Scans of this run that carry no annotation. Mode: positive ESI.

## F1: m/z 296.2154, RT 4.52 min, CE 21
296.215  100 | 207.185  39 | 281.051  35 | 125.107  20 | 137.866  2 | 132.166  2 | 174.109  2 | 90.977  2 | 62.910  2 | 203.070  2

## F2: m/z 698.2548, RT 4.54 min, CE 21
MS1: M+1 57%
698.256  100 | 221.085  36 | 386.703  27 | 369.121  26 | 450.825  23 | 455.328  21 | 77.033  21 | 330.719  20

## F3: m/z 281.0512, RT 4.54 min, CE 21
281.051  100 | 203.085  17 | 162.821  3 | 110.887  3 | 61.998  3 | 256.268  3 | 60.044  2 | 87.863  2

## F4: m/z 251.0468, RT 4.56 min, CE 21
251.047  100 | 98.984  4 | 153.875  4 | 153.071  3 | 93.069  3 | 144.033  3 | 62.920  3

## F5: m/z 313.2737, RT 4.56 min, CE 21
299.062  100 | 313.274  65 | 281.051  47 | 203.085  26 | 300.063  14 | 91.054  13 | 297.047  9 | 299.259  5 | 149.023  5 | 58.031  5 | 253.110  4 | 252.240  4 | 75.107  4

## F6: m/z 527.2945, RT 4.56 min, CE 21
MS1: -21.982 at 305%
527.293  100 | 387.290  57 | 484.250  39 | 386.278  26 | 364.293  19 | 458.935  17 | 89.060  16 | 271.907  14 | 112.948  14 | 136.886  13

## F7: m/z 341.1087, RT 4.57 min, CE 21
299.062  100 | 281.051  40 | 86.075  25 | 62.931  24

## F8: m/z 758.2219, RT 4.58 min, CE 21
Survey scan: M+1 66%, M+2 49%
758.221  100 | 299.062  30 | 281.051  18 | 415.036  15 | 359.028  15 | 355.070  13 | 429.090  13 | 503.107  10 | 341.018  10 | 149.045  9 | 225.043  7 | 221.084  7 | 239.095  6 | 184.073  4 | 311.954  3 | 245.239  3 | 161.890  3

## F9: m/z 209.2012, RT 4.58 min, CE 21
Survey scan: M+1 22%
209.201  100 | 149.023  2 | 63.080  1 | 115.155  1

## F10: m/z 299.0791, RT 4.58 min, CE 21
281.051  100 | 283.048  58 | 203.086  49 | 299.081  35 | 202.065  13 | 80.876  8 | 81.926  8 | 107.938  7 | 89.041  7 | 76.899  7 | 61.952  7

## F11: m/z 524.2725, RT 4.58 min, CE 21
524.272  100 | 184.073  51 | 185.077  16 | 203.086  11 | 186.078  10 | 481.232  9 | 167.980  5 | 339.289  4 | 463.220  3 | 164.008  3 | 104.107  2 | 488.532  2 | 506.352  2 | 480.730  2 | 92.935  2 | 361.276  2 | 185.991  2 | 106.050  2 | 260.865  2 | 466.161  2 | 81.957  2 | 403.450  1

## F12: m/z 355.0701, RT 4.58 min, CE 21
355.070  100 | 203.085  24 | 285.010  16 | 73.047  16 | 150.100  6 | 99.046  5

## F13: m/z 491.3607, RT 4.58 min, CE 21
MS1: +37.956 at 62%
184.073  100 | 491.361  52 | 102.128  32 | 203.085  26 | 271.156  5 | 198.950  5 | 120.937  4 | 218.934  4 | 404.264  4

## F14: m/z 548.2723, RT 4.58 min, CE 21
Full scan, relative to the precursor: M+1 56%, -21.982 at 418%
548.272  100 | 184.073  9 | 74.097  7 | 167.980  4 | 487.220  4 | 185.077  4 | 505.226  3 | 288.854  3 | 509.393  3 | 209.951  3 | 539.727  2 | 340.675  2 | 190.167  2 | 66.885  2

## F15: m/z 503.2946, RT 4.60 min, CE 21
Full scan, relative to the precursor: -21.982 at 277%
503.293  100 | 460.251  36 | 363.289  34 | 362.277  24 | 164.009  19 | 340.292  11 | 489.415  11 | 143.939  9

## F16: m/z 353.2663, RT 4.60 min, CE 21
353.265  100 | 80.948  16 | 214.876  8 | 70.004  7 | 144.171  6

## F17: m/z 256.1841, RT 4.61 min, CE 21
256.184  100 | 194.009  13

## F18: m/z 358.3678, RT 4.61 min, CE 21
358.368  100 | 340.322  5 | 50.983  4 | 150.933  4 | 287.827  4 | 64.998  3 | 125.960  3 | 79.077  3

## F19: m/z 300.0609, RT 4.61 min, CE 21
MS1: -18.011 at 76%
300.063  100 | 203.085  92 | 194.010  57 | 282.052  52 | 282.277  22 | 284.047  19 | 80.082  17 | 66.005  17 | 85.982  17

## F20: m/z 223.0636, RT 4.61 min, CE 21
223.064  100 | 149.023  11 | 207.033  11 | 192.849  4 | 113.879  3 | 65.945  3

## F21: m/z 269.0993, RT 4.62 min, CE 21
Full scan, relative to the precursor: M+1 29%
269.099  100 | 157.013  3 | 92.986  2 | 174.800  2 | 158.148  2 | 85.912  2 | 58.964  2 | 78.930  2

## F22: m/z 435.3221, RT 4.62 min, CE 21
203.085  100 | 57.791  21 | 85.180  21 | 88.140  21 | 100.828  20 | 76.032  20 | 68.446  20 | 234.611  19 | 51.819  19 | 53.600  19 | 59.432  18 | 75.905  18 | 144.727  18 | 291.411  18 | 65.647  18 | 61.347  17

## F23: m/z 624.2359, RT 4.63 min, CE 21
369.120  100 | 624.241  86 | 221.085  81 | 295.103  71 | 73.056  66 | 315.131  63 | 545.716  62

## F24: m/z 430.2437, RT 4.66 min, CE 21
430.244  100 | 311.295  89 | 158.964  57 | 360.029  23 | 424.908  19 | 333.174  18 | 101.035  16

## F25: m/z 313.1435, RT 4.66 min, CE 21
299.062  100 | 281.051  38 | 297.046  12 | 91.054  11 | 110.101  5 | 201.192  5 | 166.790  5 | 146.152  5 | 80.914  5 | 118.060  4 | 70.013  4 | 85.060  4 | 130.105  4

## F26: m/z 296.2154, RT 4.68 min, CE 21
296.215  100 | 207.185  41 | 281.051  31 | 125.107  24 | 203.085  10 | 78.049  2 | 109.964  2 | 196.784  2 | 240.139  2

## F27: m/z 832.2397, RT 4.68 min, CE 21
832.239  100 | 355.069  48 | 281.052  12 | 221.085  12 | 239.095  11 | 299.062  10 | 359.029  9 | 415.037  8 | 486.366  6 | 547.056  6 | 281.216  5 | 113.956  5 | 294.218  5 | 736.004  5 | 255.271  5

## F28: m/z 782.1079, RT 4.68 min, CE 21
203.085  100 | 703.396  23 | 576.372  20 | 645.296  18 | 403.719  17 | 624.643  17

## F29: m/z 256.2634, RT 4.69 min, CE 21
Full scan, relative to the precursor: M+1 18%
256.263  100 | 194.010  1

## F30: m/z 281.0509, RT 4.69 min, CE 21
281.051  100 | 203.085  17 | 265.021  3 | 201.063  3

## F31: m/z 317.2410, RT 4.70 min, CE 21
102.128  100 | 277.790  26 | 96.985  24 | 140.172  24

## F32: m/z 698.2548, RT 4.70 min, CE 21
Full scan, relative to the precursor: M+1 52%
698.258  100 | 239.095  45 | 369.121  43 | 225.043  36 | 299.063  33 | 221.085  31 | 295.103  28 | 186.202  21 | 95.037  21 | 624.872  20 | 93.130  18

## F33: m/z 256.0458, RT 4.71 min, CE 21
256.046  100 | 194.010  54

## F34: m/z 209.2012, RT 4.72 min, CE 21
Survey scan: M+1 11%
209.201  100 | 149.023  3 | 167.034  1 | 181.101  1 | 71.970  1 | 51.994  1 | 163.003  1 | 74.027  1 | 47.904  1

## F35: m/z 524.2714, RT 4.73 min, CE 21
524.272  100 | 184.073  53 | 185.077  20 | 186.078  14 | 104.107  13 | 463.221  12 | 506.350  7 | 339.289  5 | 167.980  5 | 481.230  4 | 105.110  2 | 263.313  2 | 205.861  2 | 394.444  2 | 183.028  2

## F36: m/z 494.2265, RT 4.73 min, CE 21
102.128  100 | 103.131  27 | 184.074  22 | 325.177  10 | 81.030  9 | 455.388  9 | 239.102  9

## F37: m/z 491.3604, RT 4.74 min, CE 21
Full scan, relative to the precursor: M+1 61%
184.073  100 | 491.360  56 | 102.128  30 | 303.329  5 | 80.027  5 | 167.820  5 | 61.086  4 | 71.101  4

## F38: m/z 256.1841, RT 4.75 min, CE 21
256.184  100 | 194.010  11 | 203.085  7

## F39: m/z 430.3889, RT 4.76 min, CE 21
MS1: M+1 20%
430.388  100 | 311.294  47 | 158.964  40 | 98.984  11 | 208.953  8 | 60.987  7 | 138.182  7 | 57.020  6 | 188.898  6 | 276.988  6 | 72.935  6 | 76.034  6 | 74.073  6 | 61.003  5 | 148.853  5

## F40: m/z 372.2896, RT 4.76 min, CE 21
356.070  100 | 372.290  76 | 73.047  45 | 286.009  29 | 62.060  24 | 357.068  19 | 285.010  13 | 91.057  12 | 287.007  9 | 311.237  6 | 267.999  5 | 129.055  5 | 351.423  4 | 92.061  4 | 177.112  4

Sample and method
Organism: Homo sapiens; human cytomegalovirus
Instrument: Thermo Orbitrap Exploris 240
Study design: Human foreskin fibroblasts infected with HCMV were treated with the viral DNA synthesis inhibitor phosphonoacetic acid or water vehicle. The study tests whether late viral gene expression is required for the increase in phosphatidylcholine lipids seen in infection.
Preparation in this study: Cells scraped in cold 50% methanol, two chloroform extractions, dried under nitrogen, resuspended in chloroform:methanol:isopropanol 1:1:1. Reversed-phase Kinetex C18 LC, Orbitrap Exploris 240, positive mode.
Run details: treatment: HCMV infection with vehicle (water); method: positive mode, reversed phase C18; time: 72 hours post infection; strain: primary human foreskin fibroblasts (HFF); material: cultured primary fibroblast cells
Data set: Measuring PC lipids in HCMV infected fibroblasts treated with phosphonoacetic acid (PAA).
